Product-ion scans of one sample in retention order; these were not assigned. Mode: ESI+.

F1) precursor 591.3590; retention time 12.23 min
562.3723	1.000
562.8828	0.735
175.1358	0.466
519.4664	0.466
445.2035	0.383
562.3537	0.358
563.3747	0.257
552.6744	0.245
415.1445	0.233
225.1305	0.221
550.3197	0.203
117.1051	0.191
311.2946	0.173
273.1946	0.167
271.2308	0.161
388.1769	0.161
551.4341	0.161
329.8187	0.150

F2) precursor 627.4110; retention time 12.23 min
627.4125	1.000
101.0611	0.092
120.0720	0.086
259.1734	0.074
415.2459	0.057
161.1181	0.056
570.3477	0.044
571.3837	0.043
159.1365	0.042
456.3314	0.042
535.1846	0.041
129.0634	0.039
193.1293	0.039
186.1238	0.038
272.1655	0.037
591.3896	0.037
175.1348	0.036
251.1720	0.035

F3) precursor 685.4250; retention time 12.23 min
656.4358	1.000
371.1459	0.781
656.9495	0.686
643.4437	0.637
665.9315	0.495
643.4232	0.438
654.4873	0.438
645.5430	0.409
177.1675	0.372
117.0967	0.362
146.1213	0.352
175.1349	0.352
140.0697	0.343
281.1837	0.343
120.9720	0.314
186.1196	0.305
676.4576	0.305
59.0461	0.294

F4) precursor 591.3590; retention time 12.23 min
557.3871	1.000
117.0989	0.939
463.3335	0.781
479.2704	0.671
511.3723	0.671
89.0673	0.644
542.4559	0.616
115.0746	0.561
473.3507	0.507
565.3552	0.466
271.0513	0.438
562.8838	0.411
567.2936	0.411
271.1385	0.397
341.0839	0.397
370.2949	0.397
117.0885	0.387
131.0748	0.384

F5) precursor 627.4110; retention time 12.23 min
627.4101	1.000
572.0369	0.052
376.2067	0.044
399.1973	0.041
610.4235	0.040
186.1246	0.039
249.1797	0.039
133.0914	0.039
238.1049	0.038
447.2881	0.037
145.0893	0.036
229.1486	0.035
465.8940	0.035
385.6647	0.033
507.3560	0.031
193.1335	0.030
274.1741	0.030
587.7020	0.030

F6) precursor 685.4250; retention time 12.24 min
656.9417	1.000
175.1349	0.647
268.3142	0.413
658.4026	0.384
669.2978	0.376
108.0843	0.301
117.0883	0.301
157.1017	0.301
184.0730	0.278
569.3975	0.241
186.1207	0.226
494.3532	0.226
458.2560	0.218
462.2626	0.218
499.9011	0.218
669.2713	0.218
262.1325	0.211
375.2254	0.211

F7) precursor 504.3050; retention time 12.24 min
102.0692	1.000
133.0906	0.904
298.1790	0.833
133.0816	0.811
446.1968	0.676
293.1002	0.637
441.4164	0.627
436.2590	0.510
247.2020	0.392
444.3511	0.363
458.3136	0.363
463.1872	0.363
468.4290	0.353
421.3419	0.333
463.3178	0.333
100.1143	0.323
463.2743	0.323
113.0677	0.314

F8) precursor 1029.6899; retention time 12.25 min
855.8504	1.000
763.9181	0.857
680.1080	0.572
687.9796	0.492
787.1550	0.476
689.1973	0.460
983.3892	0.445
936.3055	0.429
447.3359	0.413
914.2852	0.413
863.7419	0.397
984.6473	0.397
610.3959	0.381
912.4957	0.381
165.1748	0.365
159.0990	0.349
254.8888	0.349
877.6246	0.349

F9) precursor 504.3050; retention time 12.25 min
133.0885	1.000
163.0785	0.892
487.3810	0.743
464.3335	0.687
257.1652	0.669
426.0981	0.669
263.2059	0.632
476.8244	0.613
305.2077	0.576
452.3458	0.557
474.8172	0.557
366.1647	0.539
474.3434	0.539
117.9615	0.520
463.2070	0.520
100.1189	0.502
89.0614	0.446
97.0396	0.446

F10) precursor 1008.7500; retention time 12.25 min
1008.7457	1.000
991.7068	0.080
992.7332	0.042
133.0840	0.030
893.4437	0.026
405.7352	0.025
847.1141	0.024
518.3212	0.023
1006.2229	0.023
151.0532	0.021
471.2313	0.021
821.3040	0.021
179.1351	0.020
313.3185	0.020
265.1602	0.020
771.5865	0.020
445.3812	0.019
449.2862	0.019

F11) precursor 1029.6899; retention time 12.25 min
1029.6761	1.000
741.0883	0.032
958.0906	0.025
531.3177	0.022
991.1355	0.022
1012.9999	0.022
948.9612	0.021
984.6702	0.020
604.8202	0.018
780.5704	0.016
536.4117	0.016
770.1769	0.016
829.3882	0.016
1010.7270	0.016
832.3797	0.015
385.2419	0.015
708.4612	0.015
853.4744	0.014

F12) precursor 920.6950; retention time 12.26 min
920.6904	1.000
904.6693	0.159
903.6600	0.099
529.3336	0.050
177.1130	0.049
133.0878	0.045
903.6881	0.039
313.3179	0.035
265.1612	0.031
905.6785	0.030
898.0211	0.021
912.4305	0.017
347.1537	0.015
357.3583	0.014
117.0945	0.014
491.7739	0.014
414.1721	0.014
219.1297	0.013

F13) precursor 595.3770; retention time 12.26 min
572.7084	1.000
136.0636	0.530
155.0477	0.470
103.0839	0.446
320.7982	0.434
286.1537	0.422
571.3222	0.410
371.2567	0.398
474.8122	0.398
117.0887	0.374
425.2914	0.374
133.0871	0.349
423.1617	0.349
505.6980	0.349
255.1610	0.337
551.4714	0.337

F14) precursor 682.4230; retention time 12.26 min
297.2806	1.000
311.2991	0.906
675.4496	0.559
312.2941	0.381
640.0416	0.372
648.9381	0.243
504.3901	0.182
664.4464	0.174
186.1199	0.154
298.2831	0.154
473.2942	0.154
311.2817	0.150
610.8363	0.150
565.0970	0.134
157.0835	0.130
549.6513	0.126
248.1832	0.121
435.1837	0.117

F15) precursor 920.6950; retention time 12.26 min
920.6890	1.000
903.6645	0.174
133.0863	0.073
904.6778	0.057
131.0688	0.027
699.8920	0.027
313.2863	0.026
313.3029	0.021
265.1639	0.020
89.0633	0.020
536.5863	0.019
161.1193	0.018
357.3400	0.018
397.2522	0.018
660.3788	0.015
177.1119	0.014
707.4839	0.013
912.8636	0.013

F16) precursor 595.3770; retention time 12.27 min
595.3722	1.000
191.1129	0.625
556.2573	0.560
446.2809	0.364
395.2077	0.358
498.9627	0.285
499.3229	0.280
331.1988	0.269
411.2826	0.241
539.4189	0.230
207.0709	0.218
380.2310	0.196
577.3057	0.196
415.4046	0.190
437.7144	0.179
101.0610	0.174
371.2524	0.162
556.3608	0.162

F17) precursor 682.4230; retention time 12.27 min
311.2981	1.000
297.2800	0.861
101.0635	0.597
297.2961	0.360
610.8044	0.259
464.1951	0.229
455.3253	0.221
307.1769	0.194
301.2537	0.179
583.4601	0.179
284.2738	0.174
471.1732	0.174
357.2313	0.154
612.3915	0.149
284.2592	0.144
312.2885	0.144
455.3402	0.141
191.1281	0.134

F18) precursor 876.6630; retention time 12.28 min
876.6616	1.000
133.0877	0.175
859.6516	0.100
860.6263	0.082
859.6161	0.064
357.3368	0.050
313.3126	0.049
221.1408	0.049
89.0636	0.044
860.6607	0.041
117.0915	0.028
309.1903	0.026
177.1144	0.025
357.3589	0.025
311.2098	0.025
265.1591	0.021
635.4040	0.020
861.6515	0.020

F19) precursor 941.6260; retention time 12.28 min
941.6198	1.000
603.8446	0.045
883.6652	0.025
663.1039	0.016
857.5029	0.015
513.2834	0.014
910.6553	0.014
482.4893	0.013
398.2382	0.013
333.2191	0.012
273.1408	0.011
566.5927	0.011
862.7474	0.011
719.4690	0.010
663.3618	0.010
828.9547	0.010
730.4309	0.009
882.6140	0.009

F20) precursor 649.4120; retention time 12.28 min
613.4194	1.000
612.9253	0.605
452.3077	0.513
570.6528	0.370
164.0732	0.311
157.1261	0.303
515.0760	0.303
595.8596	0.303
558.8981	0.294
255.1574	0.277
637.2503	0.252
326.1929	0.244
424.2540	0.244
631.0565	0.235
633.1259	0.235
452.8091	0.227
170.0884	0.210
440.2863	0.210

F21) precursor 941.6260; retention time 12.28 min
941.6189	1.000
906.6105	0.041
643.2769	0.035
415.1799	0.033
912.5933	0.031
866.4196	0.030
881.6290	0.026
653.3990	0.020
667.2477	0.020
88.0345	0.018
709.0928	0.018
783.4446	0.018
718.6531	0.017
864.6450	0.017
369.0442	0.016
593.8724	0.016
371.2076	0.015
439.3620	0.015

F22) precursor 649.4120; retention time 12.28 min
583.3696	1.000
613.4327	0.487
233.1826	0.454
626.7153	0.342
397.8065	0.309
117.0942	0.263
608.4002	0.263
613.9105	0.263
447.0007	0.250
508.1143	0.224
553.3574	0.224
117.0847	0.217
558.1371	0.211
454.4276	0.204
616.4398	0.204
627.4149	0.197
175.1397	0.191
159.1066	0.184

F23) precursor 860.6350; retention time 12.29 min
133.0848	1.000
177.1132	0.655
627.9661	0.584
816.6086	0.559
824.6947	0.548
117.0961	0.536
596.7034	0.536
818.0463	0.488
415.2627	0.464
265.1684	0.441
656.3900	0.417
159.1042	0.393
596.4276	0.393
110.0556	0.369
387.1448	0.369
634.6866	0.357
808.5397	0.357
680.0927	0.345

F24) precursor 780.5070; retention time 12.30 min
780.5110	1.000
273.6946	0.029
758.1584	0.027
471.2482	0.024
721.3962	0.021
665.6818	0.019
727.4913	0.019
673.7202	0.018
602.0454	0.018
631.3700	0.018
617.2446	0.016
680.6769	0.016
771.3574	0.016
317.1057	0.015
758.4801	0.015
215.1288	0.014
271.1364	0.014
289.6905	0.014

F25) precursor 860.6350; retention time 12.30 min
815.6168	1.000
820.5500	0.958
793.5588	0.864
177.1063	0.856
805.1978	0.541
793.5980	0.479
463.3831	0.375
679.7677	0.364
615.3985	0.354
177.1165	0.352
157.0826	0.302
111.1187	0.291
313.3184	0.291
780.0203	0.291
314.3195	0.271
557.2502	0.271
826.0322	0.271
670.9589	0.250

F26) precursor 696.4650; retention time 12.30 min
483.3691	1.000
459.3327	0.959
115.0739	0.862
266.1552	0.726
165.1039	0.671
222.1461	0.671
416.1075	0.630
175.1364	0.602
127.1564	0.589
669.4379	0.589
313.2984	0.534
224.1626	0.493
177.1119	0.466
614.2957	0.466
696.4724	0.452
214.1396	0.424
639.3041	0.424
206.1480	0.411

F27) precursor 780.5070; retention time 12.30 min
396.0941	1.000
133.0926	0.887
757.9454	0.855
136.0874	0.758
560.1100	0.709
685.4313	0.693
599.1394	0.661
226.1651	0.597
417.9726	0.564
739.0598	0.500
344.2004	0.484
377.2127	0.484
737.7056	0.484
644.3159	0.468
742.6737	0.452
532.4482	0.436
468.1148	0.419
572.4042	0.419

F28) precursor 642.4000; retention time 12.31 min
90.0655	1.000
613.4379	0.971
129.0897	0.754
612.4273	0.694
573.3955	0.652
598.4606	0.652
393.7615	0.638
101.0758	0.623
623.9541	0.623
612.4056	0.596
117.0921	0.580
624.3620	0.580
605.3807	0.551
386.2891	0.536
501.3140	0.536
612.9090	0.536
624.0652	0.536
317.1093	0.449

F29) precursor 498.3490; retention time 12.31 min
100.1124	1.000
175.0115	0.281
175.0216	0.279
458.3729	0.085
228.1800	0.083
217.1222	0.072
399.1940	0.070
101.1179	0.067
186.1246	0.060
238.1570	0.050
169.1645	0.047
176.0203	0.047
457.3035	0.047
410.2827	0.045
439.2732	0.045
458.3073	0.045
370.2900	0.043
441.2364	0.043

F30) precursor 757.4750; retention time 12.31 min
757.4847	1.000
503.6132	0.083
133.0876	0.060
311.2967	0.048
90.0557	0.043
277.1210	0.041
719.1293	0.041
301.6712	0.040
666.3964	0.040
151.1134	0.039
610.8748	0.039
187.1323	0.038
583.3757	0.038
740.4699	0.038
111.1230	0.035
259.0119	0.034
617.5539	0.034
691.1298	0.034

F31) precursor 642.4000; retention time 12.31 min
175.1310	1.000
529.3209	0.735
288.1947	0.707
280.1079	0.679
335.9704	0.652
611.4113	0.638
612.4161	0.638
602.3521	0.571
492.5703	0.568
131.0720	0.541
187.1060	0.541
101.0687	0.457
195.0952	0.457
576.0338	0.416
277.1874	0.374
311.0627	0.374
436.2830	0.374
535.4044	0.374

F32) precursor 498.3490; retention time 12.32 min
100.1141	1.000
175.0112	0.322
175.0204	0.251
155.0953	0.146
251.0439	0.103
457.3003	0.100
498.3461	0.089
458.3876	0.086
441.0869	0.078
408.0977	0.063
101.1156	0.057
487.3393	0.057
302.0261	0.052
457.3522	0.051
100.0745	0.043
345.2214	0.043
269.2549	0.041
230.0895	0.040

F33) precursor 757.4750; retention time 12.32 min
329.2953	1.000
724.9902	0.787
205.1467	0.681
395.0220	0.681
311.3036	0.659
311.2900	0.643
617.2617	0.621
293.2142	0.545
469.3577	0.545
503.3280	0.545
207.2137	0.515
543.7988	0.515
378.2284	0.485
598.6698	0.485
335.2067	0.454
393.1493	0.454
449.2070	0.454
468.0713	0.454

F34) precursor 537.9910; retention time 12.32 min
440.2877	1.000
493.2455	0.905
100.1163	0.874
516.2941	0.809
457.2756	0.778
115.0809	0.746
239.1212	0.667
192.0158	0.587
358.7647	0.524
476.2790	0.524
142.1256	0.476
325.3137	0.476
409.2150	0.476
414.8287	0.476
249.1321	0.460
241.1222	0.445
402.3192	0.428
161.1296	0.413

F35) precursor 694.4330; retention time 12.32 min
609.3561	1.000
311.2953	0.747
620.4080	0.626
273.1893	0.594
665.0928	0.516
415.2998	0.440
312.2971	0.418
333.2727	0.418
480.1968	0.407
497.7680	0.407
519.3242	0.407
577.3820	0.407
666.0974	0.407
447.2727	0.385
677.5192	0.374
403.1208	0.363
578.7675	0.341
145.1239	0.319

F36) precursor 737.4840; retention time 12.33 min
737.4829	1.000
707.9974	0.038
729.7958	0.036
669.3592	0.026
229.1748	0.025
145.1109	0.019
525.2787	0.016
617.0034	0.016
718.7996	0.016
202.1034	0.016
567.6899	0.015
130.1017	0.014
709.4688	0.013
412.1052	0.013
608.0336	0.013
705.4171	0.013
702.3776	0.012
255.1505	0.012

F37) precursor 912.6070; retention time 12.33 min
912.6023	1.000
839.4287	0.031
173.1180	0.029
679.3157	0.027
730.2241	0.025
249.1707	0.024
574.7522	0.024
603.3400	0.024
837.4003	0.023
884.5969	0.023
849.3359	0.022
523.4755	0.019
872.7486	0.019
444.5002	0.016
713.4140	0.016
316.1874	0.016
892.9746	0.015
711.1775	0.014

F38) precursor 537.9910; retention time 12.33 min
327.2146	1.000
471.2344	0.747
453.1471	0.701
177.1324	0.598
491.3748	0.483
533.0032	0.483
173.1630	0.471
91.0551	0.425
399.8988	0.391
183.1084	0.333
371.2534	0.333
251.1939	0.299
363.1457	0.299
431.2609	0.299
175.1290	0.287
254.1056	0.287
343.2080	0.287
111.1141	0.276

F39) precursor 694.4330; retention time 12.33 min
630.7504	1.000
183.1454	0.557
175.1396	0.405
624.3969	0.366
175.1319	0.352
649.3228	0.305
117.0924	0.290
281.8311	0.290
677.6222	0.275
97.0679	0.252
659.5008	0.252
59.0501	0.237
314.7823	0.237
309.2959	0.229
311.2955	0.229
249.1624	0.214
309.2815	0.214
644.1339	0.214

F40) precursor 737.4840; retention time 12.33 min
469.1794	1.000
707.9752	0.849
255.1397	0.589
479.1243	0.479
128.0723	0.452
143.0665	0.452
606.0476	0.452
731.7512	0.452
639.8633	0.438
449.6811	0.425
231.1709	0.411
405.2256	0.411
235.1502	0.397
397.2160	0.370
621.3943	0.356
709.4756	0.356
470.7731	0.343
720.3960	0.343

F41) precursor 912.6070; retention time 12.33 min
743.3958	1.000
821.4438	0.686
867.0832	0.657
465.0160	0.537
398.7922	0.507
528.2574	0.463
430.2371	0.418
483.2917	0.418
644.3922	0.418
326.9941	0.388
731.3965	0.373
563.3823	0.358
867.3573	0.358
539.3519	0.328
678.1694	0.328
906.5724	0.328
528.3501	0.313
582.9261	0.313

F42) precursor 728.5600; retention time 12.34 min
221.1435	1.000
692.4533	0.309
694.4595	0.297
595.4805	0.267
668.3881	0.267
133.0913	0.255
661.4963	0.249
171.1160	0.236
89.0579	0.224
57.0365	0.218
391.1747	0.212
714.5365	0.206
175.0941	0.200
562.4731	0.200
691.8107	0.188
463.3945	0.182
684.4618	0.182
692.8012	0.182

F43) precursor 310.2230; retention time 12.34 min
184.1213	1.000
227.1172	0.964
72.0450	0.839
156.1375	0.768
221.0852	0.750
175.1494	0.589
143.0944	0.536
283.1875	0.482
111.1023	0.464
154.1268	0.464
225.1408	0.446
193.1023	0.429
266.1957	0.429
97.0998	0.411
98.0616	0.393
213.1424	0.393
240.1669	0.393
109.0661	0.375

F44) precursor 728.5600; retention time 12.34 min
661.4927	1.000
133.0848	0.702
570.3997	0.436
694.4655	0.394
453.1158	0.372
705.4321	0.372
616.3964	0.362
175.1386	0.351
612.3636	0.340
357.3518	0.330
467.3825	0.319
482.7598	0.309
245.1867	0.298
334.1494	0.298
355.1226	0.298
288.1915	0.287
430.2625	0.287
624.2453	0.287

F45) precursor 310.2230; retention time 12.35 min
203.1922	1.000
198.1309	0.718
196.1170	0.553
280.8399	0.530
141.0875	0.494
128.1101	0.483
226.1384	0.400
70.0650	0.388
222.0905	0.388
253.1786	0.388
196.1891	0.365
111.1177	0.341
201.1366	0.341
212.1450	0.318
187.1307	0.306
270.1194	0.306
252.0849	0.294
239.1284	0.282

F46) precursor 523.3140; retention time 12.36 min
133.0894	1.000
89.0602	0.789
403.2395	0.619
482.3381	0.479
262.0893	0.281
483.3517	0.275
136.1290	0.263
117.0919	0.257
313.3115	0.251
252.1033	0.245
89.0668	0.241
97.1058	0.216
157.0837	0.198
386.3475	0.198
487.3626	0.186
263.1588	0.180
159.1202	0.162
202.1571	0.150

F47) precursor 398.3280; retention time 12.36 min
398.3317	1.000
86.0966	0.617
132.1034	0.438
273.1495	0.199
203.0884	0.181
132.1108	0.166
358.3314	0.150
95.0847	0.137
238.0287	0.090
221.0919	0.087
97.1006	0.078
357.9963	0.078
132.0942	0.077
167.1455	0.075
172.1048	0.075
311.1976	0.075
352.3596	0.075
107.0907	0.072

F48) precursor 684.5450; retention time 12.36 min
133.0888	1.000
133.0968	0.959
117.0884	0.891
593.0311	0.793
617.4532	0.663
524.8421	0.651
131.0718	0.641
665.4370	0.608
671.3911	0.554
676.3748	0.554
480.9769	0.543
313.3042	0.521
89.0584	0.489
169.0904	0.467
676.4282	0.467
185.0858	0.424
173.0999	0.413
219.0331	0.402

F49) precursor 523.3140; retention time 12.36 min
133.0910	1.000
89.0624	0.825
133.0841	0.687
283.1761	0.406
349.0152	0.243
403.2419	0.229
507.4342	0.185
99.1154	0.181
149.0201	0.172
109.0965	0.168
269.2783	0.168
349.2198	0.154
177.1170	0.151
477.4328	0.146
177.1103	0.141
403.2228	0.137
89.0541	0.132
398.2030	0.132

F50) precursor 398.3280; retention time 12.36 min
86.0997	1.000
132.1051	0.389
243.1290	0.269
257.0455	0.240
175.0221	0.229
109.1046	0.206
357.2296	0.166
81.0626	0.160
112.0411	0.160
109.0248	0.154
157.0591	0.154
266.0617	0.154
85.0669	0.149
235.1387	0.149
97.1006	0.143
175.1164	0.143
194.1092	0.143
95.0513	0.137

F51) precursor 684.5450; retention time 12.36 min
684.5499	1.000
639.5040	0.862
173.1297	0.804
133.0836	0.657
643.4331	0.657
117.0617	0.637
639.5367	0.637
299.2809	0.598
348.2071	0.579
566.0176	0.569
545.3176	0.539
117.9665	0.520
180.1251	0.481
606.7410	0.412
643.3928	0.392
647.9347	0.382
670.4410	0.382
89.0018	0.373

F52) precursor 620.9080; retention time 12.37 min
175.1299	1.000
117.0902	0.955
59.0497	0.536
115.0797	0.307
64.9988	0.292
599.6213	0.263
501.1241	0.244
279.1876	0.229
469.3250	0.229
291.2289	0.214
233.1750	0.214
541.4926	0.200
175.1438	0.185
449.3842	0.180
534.3139	0.175
349.2695	0.171
351.3461	0.171
423.1430	0.141

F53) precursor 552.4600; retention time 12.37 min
133.0827	1.000
283.1828	0.957
360.1060	0.556
284.2583	0.426
299.3632	0.398
389.1375	0.352
263.0445	0.324
340.3383	0.306
490.0058	0.296
200.1000	0.278
201.1316	0.278
528.3392	0.278
161.1009	0.269
480.4665	0.269
269.2807	0.250
406.3008	0.250
357.3469	0.241
429.2749	0.241

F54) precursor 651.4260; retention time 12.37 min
628.3982	1.000
100.1176	0.942
615.4218	0.844
616.4376	0.764
191.1339	0.492
202.1235	0.459
594.3795	0.451
441.3838	0.443
533.3727	0.443
533.3987	0.435
395.2088	0.393
629.3763	0.377
471.2284	0.361
227.1360	0.352
207.1160	0.344
169.0875	0.270
399.9853	0.270
546.3806	0.270

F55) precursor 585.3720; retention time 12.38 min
585.3652	1.000
316.2050	0.220
81.0389	0.168
101.0617	0.157
133.0831	0.154
567.3578	0.133
539.3688	0.112
581.6102	0.098
145.1239	0.094
309.2664	0.091
502.2141	0.091
343.2076	0.089
365.2607	0.089
251.2088	0.082
503.8198	0.082
487.4546	0.070
196.8189	0.065
544.4541	0.065

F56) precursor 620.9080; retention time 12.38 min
620.9012	1.000
117.0948	0.043
233.1717	0.041
233.1837	0.040
175.1389	0.029
601.7484	0.025
403.2427	0.022
117.0875	0.021
176.1391	0.019
146.0999	0.017
422.9928	0.017
612.9257	0.016
100.1131	0.015
509.3065	0.013
579.3850	0.012
609.9281	0.012
349.2607	0.012
101.0965	0.011

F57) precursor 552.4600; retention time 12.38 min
133.0847	1.000
89.0598	0.811
143.1010	0.388
507.4382	0.273
461.2658	0.198
177.1116	0.198
213.1033	0.189
536.1622	0.181
210.1212	0.176
430.7955	0.159
336.2501	0.141
177.1192	0.139
239.1476	0.137
493.5207	0.137
284.1859	0.132
552.4565	0.123
125.1024	0.119
281.1934	0.119

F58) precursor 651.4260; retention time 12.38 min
100.1134	1.000
615.4280	0.887
483.3582	0.631
635.5576	0.556
636.3755	0.429
616.4241	0.374
279.0958	0.338
231.1485	0.293
279.0002	0.263
634.2285	0.256
607.2493	0.248
553.0329	0.240
629.8884	0.240
183.0954	0.225
610.3715	0.218
395.2436	0.211
449.1385	0.211
551.3805	0.203

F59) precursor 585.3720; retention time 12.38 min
585.3674	1.000
101.0610	0.348
255.1702	0.265
177.1109	0.201
89.0574	0.182
273.1310	0.159
280.2045	0.155
319.1332	0.151
541.0980	0.140
567.5234	0.136
427.2367	0.132
415.2870	0.129
298.2072	0.125
327.2449	0.125
574.5026	0.125
576.9609	0.117
363.2001	0.114
547.4153	0.110

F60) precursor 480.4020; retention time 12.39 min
89.0612	1.000
133.0850	0.806
436.2507	0.406
239.1625	0.238
440.3206	0.209
166.0934	0.192
239.1418	0.182
437.2671	0.170
437.2552	0.162
177.1106	0.161
439.3181	0.153
240.1495	0.148
148.1281	0.146
156.0627	0.131
224.9392	0.131
463.3066	0.121
441.3485	0.119
177.1193	0.115

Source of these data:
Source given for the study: cover crops
Preparation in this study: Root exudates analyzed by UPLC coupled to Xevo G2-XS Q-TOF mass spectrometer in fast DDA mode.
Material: root exudate
Study: CoverCrop RootExudates LCMS/MS DDA
Keywords: cover crops
